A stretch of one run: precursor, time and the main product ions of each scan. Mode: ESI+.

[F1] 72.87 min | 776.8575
over 20%: 759.8467 | 5 to 20%: 183.9918,370.4399,392.3531,758.8312 | up to 5%: 169.1339,183.1535,211.1045,385.3550,390.3148,757.7358

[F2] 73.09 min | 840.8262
over 20%: 104.8521,141.8898,184.0728,184.7828,239.8689,665.6631,820.2279

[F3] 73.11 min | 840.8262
over 20%: 781.3283,822.8750,823.8610 | 5 to 20%: 502.4360,528.8159,532.6920,539.5765,546.7106,553.6213,560.6475,565.6115,566.5482,574.7441,585.5822,588.7982,590.7284,615.8477,647.1591,655.7710,728.3983,763.6699,767.9259,780.2106,783.1960,793.2787,806.0434,808.9121,821.7578,824.7841 | up to 5%: 464.3694,511.6701,559.8907,567.6422,710.5781,778.9395,804.9670

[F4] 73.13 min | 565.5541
over 20%: 155.0449,169.0221,183.0760,253.1942,281.2891,291.2492,297.3188,309.3073,325.3525 | 5 to 20%: 113.0946,126.9806,137.0793,141.1172,151.1055,165.1775,197.2062,211.1969,225.1826,239.2820,249.1654,257.1508,263.2935,267.2433,282.3352,310.3799,547.6153,548.5903

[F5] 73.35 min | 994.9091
over 20%: 647.6939,648.7297,649.7353,977.3000,977.9682 | 5 to 20%: 626.4888,627.5946,639.6397,645.6891,693.6885,695.7338,721.7301 | up to 5%: 313.2655,611.6812,625.6007,655.3917,667.5050,673.7520,712.8294,735.8565,737.9683,935.1737,937.0118,951.1929,976.1662,978.6470

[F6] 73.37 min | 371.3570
over 20%: 195.0359,371.3582 | 5 to 20%: 116.9679 | up to 5%: 95.0852,109.1008,110.1044,135.1161,136.1199,147.1170,148.1200,149.1311,150.1357,159.0149,161.1328,162.1360,164.1514,175.1485,176.1510,190.1671,192.8979,204.1826,216.1830,234.2295,244.2136,245.2174,258.2302,259.2329,260.2449,261.2469,268.9497,289.2799,310.9957,329.0066,353.0452

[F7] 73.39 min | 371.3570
over 20%: 135.0536,135.9874,147.0788,148.1617,161.1343,162.0629,162.9912,176.1797,190.1106,191.0934,195.0389,203.1558,204.2029,205.1512,216.0985,219.2563,230.1901,234.1887,235.2075,244.2158,245.2482,248.1886,258.2521,259.2527,260.2887,261.2185,274.2214,275.3062,287.2340,288.3536,289.2854,314.0459,329.2168,353.3611,354.3301,355.1392

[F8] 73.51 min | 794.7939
over 20%: 325.3268,353.3776,381.4319,409.4612,423.4944,451.5434,465.5499,479.5604,493.5580,507.5934,521.6267,535.6443 | 5 to 20%: 297.2823,311.3105,339.3631,367.4116,395.4441,437.5107 | up to 5%: 508.2642,523.5856,549.6243,653.7133,777.0233,777.8236

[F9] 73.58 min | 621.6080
over 20%: 169.1413,183.1826,197.1774,211.1440,225.0962,281.2389,309.3122,337.3150,345.4280,346.3388,363.3931,364.3539,365.3546,374.3717,392.4454,393.4076,603.6265 | 5 to 20%: 137.0533,141.0470,151.1375,155.1227,165.0354,212.1807,239.2128,247.2199,248.1984,266.2205,282.2810,297.2504,319.3685,322.3059,324.3338,335.2601,373.3954,391.4481,602.9052

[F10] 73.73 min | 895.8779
over 20%: 877.9685,878.9985 | 5 to 20%: 495.4332,546.5505,547.6924,565.7299,567.7168,580.0770,594.8129,596.7866,611.6647,613.7041,620.8387,622.7913,647.9133,650.8266,659.7415,671.9913,681.8525,695.9114,770.0374,772.2176,784.0923,811.9335,821.8383,836.3322,836.9667,837.9465,840.0244,843.2634,860.0967,867.9543 | up to 5%: 621.7897,639.8135,742.0427,798.0298

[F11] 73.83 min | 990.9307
over 20%: 604.5814,605.5714,689.6781,690.7059,691.6891,973.9769 | 5 to 20%: 576.6285,577.6104,578.6423,603.6296,606.7118,688.7184,692.7869,693.8066,716.7395,717.7967,718.8701,719.8591 | up to 5%: 575.5964,579.6129,607.6542,632.6556,633.6705,661.7184,662.6697,663.7491,664.7470,665.7800,687.7645,955.6489,973.0413

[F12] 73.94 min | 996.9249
over 20%: 649.6505,979.1504,980.0710 | 5 to 20%: 611.7098,647.7509,650.6964,672.9575,695.7238,712.7397,723.8619,737.8807,740.0928,936.9807,961.0666 | up to 5%: 435.4671,516.8256,555.8752,626.6451,629.7368,643.7283,667.5707,675.8904,713.7937,715.8735,745.4511,792.0055,822.9200,885.1379,897.0627,941.0316,951.3351,955.1268,959.8460,967.2971,969.5208,978.1478

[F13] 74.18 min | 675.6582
over 20%: 307.2346,323.3961,373.4471,374.3965,375.4638,391.4455,392.4599,393.3982,657.6319,658.6053 | 5 to 20%: 169.0951,183.1277,197.1891,219.2282,234.2539,239.2804,253.3171,261.2062,265.2973,269.2986,279.2743,283.2298,303.3420,322.2439,335.2995,365.4143,401.3816,427.2946,549.0023,571.4818,615.7193,617.5392,639.7330,643.8232 | up to 5%: 591.7233,605.9081

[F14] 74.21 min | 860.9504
over 20%: 184.0732,860.9521 | 5 to 20%: 185.0767 | up to 5%: 97.1012,100.9117,125.8357,126.0027,162.0918,180.8130,186.0778,200.0098,239.3003,307.0558,368.1559,370.3670,385.0149,399.9637,474.0021,575.9440,842.9302

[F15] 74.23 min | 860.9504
over 20%: 842.8071,843.9139 | up to 5%: 183.1513,184.0445,197.1724,209.2017,253.2160,267.2230,323.3094,370.3876,576.8886,590.8983,594.8195,603.7349,604.7473,800.8519

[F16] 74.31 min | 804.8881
over 20%: 300.3499,787.0131,787.9975 | 5 to 20%: 184.0449,282.3502,663.6578 | up to 5%: 328.3755,605.7940

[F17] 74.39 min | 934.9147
over 20%: 135.1160,173.0961,184.0729,201.1277,202.1316,269.9347,360.8058,463.0683,578.5218,662.6201,828.1799 | 5 to 20%: 308.0816,308.3095,415.3206,418.7423,537.8929

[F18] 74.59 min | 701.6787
over 20%: 391.4450,419.4877,683.8108 | 5 to 20%: 149.1403,219.2274,233.1939,247.2639,261.2963,307.3326,335.3716,345.4174,684.5890 | up to 5%: 151.1971,165.1954,168.9929,177.2054,191.1374,193.2039,221.2503,223.1562,235.2059,249.2567,265.3344,293.2782,323.3631,349.2832,364.3860,503.3618,538.7688,627.7783,640.9717,665.7185,682.7119,685.4639,692.9082

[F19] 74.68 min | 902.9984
over 20%: 603.7549,885.0882,886.0397 | 5 to 20%: 590.9122,602.9781,605.7065,646.8494,665.9706,666.9377,843.8033,884.2015 | up to 5%: 181.1574,183.0533,197.1915,575.7249,591.8731,601.6954,604.9217,629.6841,631.7636,647.8779,809.5786,868.0333

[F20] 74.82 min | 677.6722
over 20%: 659.6380,660.7981 | 5 to 20%: 155.1405,211.1796,222.1186,253.3141,259.2114,281.0936,296.2924,356.4013,363.3867,364.4205,368.2699,394.3526,517.5298,521.3508,563.5161,574.4425,585.4663,605.5330,614.7175,617.7441,621.4577,631.7351,635.5514,642.7333,646.6724,661.6050 | up to 5%: 324.3138,532.5071,541.6079,561.4448,603.4455,618.6810,619.6776,622.7915

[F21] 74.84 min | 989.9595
over 20%: 577.8519,604.7439,689.2677,690.0245,690.8011,972.3325,973.0824 | 5 to 20%: 231.1927,239.1073,353.2715,526.7766,603.6118,605.7125,606.6567,660.8021,662.7320,687.7335,688.4335,715.9687,716.8297,717.8297,720.6294,727.6379,761.8683,792.9573,801.8747,855.7350,875.8647,878.2135,904.8150,919.0327,928.8272,930.1595,931.6096,940.2133,946.3740

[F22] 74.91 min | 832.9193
over 20%: 184.0731,300.3258,832.9193 | 5 to 20%: 272.2947,296.3309,328.3570,356.3883,814.9091 | up to 5%: 124.9996,185.0767,186.0777,254.2845,268.2997,282.3150,310.3474,324.3620,338.3798,352.3938

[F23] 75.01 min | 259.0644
over 20%: 157.0834,199.2113,201.1287,203.2568,217.2653,241.2156 | 5 to 20%: 59.0308,109.1487,137.1344,138.8827,147.0668,149.1015,151.1819,173.1884,200.2158,213.2426,215.1788,223.1383,230.1724,231.1866,242.2112,243.0773 | up to 5%: 107.0851,161.1484

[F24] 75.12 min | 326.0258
over 20%: 266.0971,267.0338,308.2525,309.2406 | 5 to 20%: 97.0033,163.1867,165.1320,179.1931,183.1468,186.2166,191.1940,198.2166,201.1429,203.1109,207.1273,211.1764,216.1248,229.2467,237.2664,240.1899,241.2822,246.1920,252.1996,269.1578,270.2226,279.1904,284.3266,290.3177,307.2234,309.9597 | up to 5%: 100.1159,124.1165,137.0319,152.1762,172.9041,181.2168

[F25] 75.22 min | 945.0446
over 20%: 927.1005,928.1165 | 5 to 20%: 617.8248,645.7156,898.5667,926.3880 | up to 5%: 309.2394,338.3894,350.2579,362.6880,375.4244,473.7365,548.7542,604.8732,619.7795,636.9117,663.2063,670.4560,672.9114,764.5820,782.8260,783.7018,795.9486,797.9106,808.7830,833.3724,850.6396,866.1738,871.0399,884.4650,886.0287,887.1390,899.8891,910.0163,935.7146,936.5347

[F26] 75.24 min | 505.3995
over 20%: 487.4395,488.4210,497.1397 | 5 to 20%: 404.2509,420.9738,444.4717,446.3770,469.7096,470.4895,471.2474,478.3307 | up to 5%: 162.9998,178.9621,180.0088,187.1335,207.1376,215.1772,227.0119,232.0761,239.2476,311.1750,321.3382,323.2354,353.3509,355.1701,365.4274,391.4029,405.4169,417.4237,428.2941,429.4752,445.4322,447.2406,461.5311,462.3590,476.9925

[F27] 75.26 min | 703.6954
over 20%: 183.9620,364.3568,365.3873,393.4507,685.8179,686.7507 | 5 to 20%: 169.1784,181.1912,193.2159,225.2853,265.2764,303.3652,312.3586,339.3288,352.3928,500.1174,541.6487,605.6170,629.7828,641.6811,643.7089,644.7177,647.6586,659.8874,684.7974 | up to 5%: 197.2242,226.9586,261.2444,267.2162,335.4008,430.2644,514.7958,565.4677,600.7215,673.8389,687.8962

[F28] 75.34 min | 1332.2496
over 20%: 1159.2003,1314.7607,1315.4285 | 5 to 20%: 292.2466,369.4232,407.4302,409.6513,459.7338,461.5331,479.6589,517.8370,638.9254,665.9718,681.5991,695.6956,723.7477,762.7311,782.6966,821.8688,823.1000,836.9306,863.9896,1029.0786,1063.0190,1089.9719,1132.6571,1229.5664,1233.4303,1236.2777,1245.3182,1269.4680,1272.2300,1274.5481,1288.0736,1294.2820,1313.4121

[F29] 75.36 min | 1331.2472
over 20%: 1313.5732,1314.4037 | 5 to 20%: 285.3085,325.3158,337.3715,395.2973,423.4790,517.5069,531.7405,577.9348,599.7328,613.6760,631.8741,665.0339,665.9134,666.9000,679.8112,694.9658,763.9114,791.9363,800.1043,863.8414,963.6679,968.0898,1041.8613,1058.9025,1076.3760,1104.1372,1204.2979,1213.6151,1241.1691,1271.5238,1274.5165,1281.6416,1286.4921,1315.4468

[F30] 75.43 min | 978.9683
over 20%: 579.8123,670.0467,674.9675,677.6414,691.7277,706.0126,823.2158,893.8220,919.1003,961.2133 | 5 to 20%: 271.2009,309.3799,334.9272,554.3707,569.7849,574.6609,626.8009,627.5800,633.9169,649.6370,651.7175,675.8900,679.9249,697.4069,698.0358,723.7923,742.2192,747.8325,756.7023,781.9813,797.2170,905.2587,915.2803,923.2369,943.0355,962.1218

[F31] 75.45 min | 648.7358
over 20%: 648.9255

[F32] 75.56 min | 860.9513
over 20%: 184.0733,296.3311,300.3260,356.3886,860.9515 | 5 to 20%: 282.3156,328.3572,338.3781,352.3937,842.9416 | up to 5%: 185.0772,272.2938,324.3619

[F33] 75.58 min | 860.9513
over 20%: 300.3358,843.0571,844.1122 | 5 to 20%: 282.3386,296.3452,301.3383,328.4019

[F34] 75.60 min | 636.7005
over 20%: 581.3064,618.7943,619.8626 | 5 to 20%: 566.7955 | up to 5%: 325.2991,525.3238,538.7991,576.5922

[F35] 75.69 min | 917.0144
over 20%: 898.8803,899.9510 | 5 to 20%: 504.8212,576.7916,617.7347,633.7224,712.0011,843.2608,856.8325,858.9927,882.0349,887.1279,887.9974 | up to 5%: 490.5555,548.7606,575.5524,591.7308,592.8307,594.8663,603.6357,605.7500,631.7729,637.5190,644.8605,649.0042,674.6893,677.8824,700.7812,703.7955,760.0660,786.4417,792.7707,829.7148,831.4171,845.0423,871.6619

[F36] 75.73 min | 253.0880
over 20%: 192.9887,195.1429,211.0367,235.2212 | 5 to 20%: 138.1309,150.9575,169.0309,178.1870,225.2538,236.0836 | up to 5%: 84.0243,96.9793,99.0971,111.0852,143.0866,153.0227,161.1657,175.1318,179.0941,180.1149,181.1632,223.1788

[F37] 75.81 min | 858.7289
over 20%: 183.9824 | 5 to 20%: 594.4847,798.6541,823.0015,840.8837 | up to 5%: 185.0063,504.3345,664.8272,675.7673,799.7951,823.6689,826.9101,841.9717

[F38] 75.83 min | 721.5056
over 20%: 184.0733 | 5 to 20%: 185.0765 | up to 5%: 106.0105,185.1352,209.2546,271.2812,352.3853,356.3886,374.1470,383.3215,419.8987,453.7653,515.1622,528.2902,577.0129

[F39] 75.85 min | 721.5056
over 20%: 184.0301,356.3489,357.3643,661.4857,703.4277,704.5971 | 5 to 20%: 235.0122,300.3198,310.3796,325.0941,341.3948,365.3116,483.3380,511.8567,533.5007,562.1475,580.6522,594.5552,597.6231,605.3907,633.7216,663.4769,685.7137,712.4068 | up to 5%: 185.9724,225.9777,311.3107,352.3758,403.0766,443.2513,537.5492,539.3782,549.7891,567.7714,618.5707,632.8549

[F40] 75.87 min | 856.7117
over 20%: 183.9563 | 5 to 20%: 599.5745,600.5096,771.6027,838.4760,839.4210 | up to 5%: 573.6093,574.5638,578.5334,686.7265,754.3592,796.8527,797.7369,812.5645,826.1213,827.4770,840.1947

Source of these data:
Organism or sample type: Homo sapiens
MS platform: LTQ Orbitrap Velos
Treatment: MERS-CoV delta16 mutant infection
Material: Calu-3 2B4 cells
Method: lipidomics, positive mode
Time: 18 hours
Study: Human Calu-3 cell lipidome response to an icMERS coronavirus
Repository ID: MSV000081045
